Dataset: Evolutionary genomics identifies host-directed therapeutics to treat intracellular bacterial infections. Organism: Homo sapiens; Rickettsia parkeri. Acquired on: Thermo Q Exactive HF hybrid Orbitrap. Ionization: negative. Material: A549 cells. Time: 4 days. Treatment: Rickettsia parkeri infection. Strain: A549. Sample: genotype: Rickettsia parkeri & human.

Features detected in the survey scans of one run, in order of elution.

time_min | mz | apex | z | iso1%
5.29 | 222.9102 | 2.0e5 | - | -
5.30 | 212.8814 | 4.4e5 | - | -
5.30 | 88.0121 | 4.0e5 | - | -
5.30 | 214.8784 | 2.7e5 | - | -
5.30 | 582.3419 | 1.5e5 | 1 | 40
5.30 | 530.3031 | 1.2e5 | 1 | 36
5.30 | 158.8466 | 9.9e4 | - | -
5.30 | 126.9049 | 9.1e5 | - | -
5.30 | 464.3149 | 3.5e5 | - | -
5.30 | 187.8609 | 3.5e5 | - | -
5.30 | 189.8580 | 2.0e5 | - | -
5.30 | 227.9367 | 2.0e5 | - | -
5.30 | 231.0447 | 1.2e5 | - | -
5.31 | 172.8678 | 9.4e4 | - | -
5.32 | 580.3259 | 1.4e5 | 1 | 36
5.32 | 87.0101 | 2.0e5 | - | -
5.32 | 528.2869 | 1.3e5 | 1 | 32
5.32 | 465.3184 | 9.3e4 | - | -
5.33 | 502.2944 | 1.7e5 | 1 | 33
5.34 | 462.2993 | 3.7e5 | 1 | 28
5.35 | 127.0012 | 1.3e5 | - | -
5.36 | 86.9930 | 1.2e5 | - | -
5.36 | 126.9049 | 8.7e5 | - | -
5.36 | 572.3842 | 1.5e5 | - | -
5.36 | 119.0349 | 1.3e5 | - | -
5.36 | 615.4015 | 9.5e4 | 1 | 32
5.37 | 563.3618 | 1.3e5 | 1 | 28
5.37 | 255.0879 | 1.2e5 | 2 | 29
5.37 | 608.3575 | 1.1e5 | 1 | 26
5.38 | 500.2785 | 5.2e5 | 1 | 30
5.38 | 564.3309 | 1.8e5 | - | -
5.38 | 556.3181 | 1.1e5 | - | -
5.38 | 524.3359 | 1.1e5 | - | -
5.38 | 524.2786 | 1.1e5 | 1 | 21
5.39 | 497.1675 | 6.0e5 | 1 | 27
5.39 | 512.2995 | 3.8e5 | - | -
5.39 | 68.9957 | 1.7e5 | - | -
5.41 | 554.3831 | 1.9e5 | 1 | 33
5.41 | 277.0500 | 1.4e5 | - | -
5.41 | 277.1405 | 1.3e5 | - | -
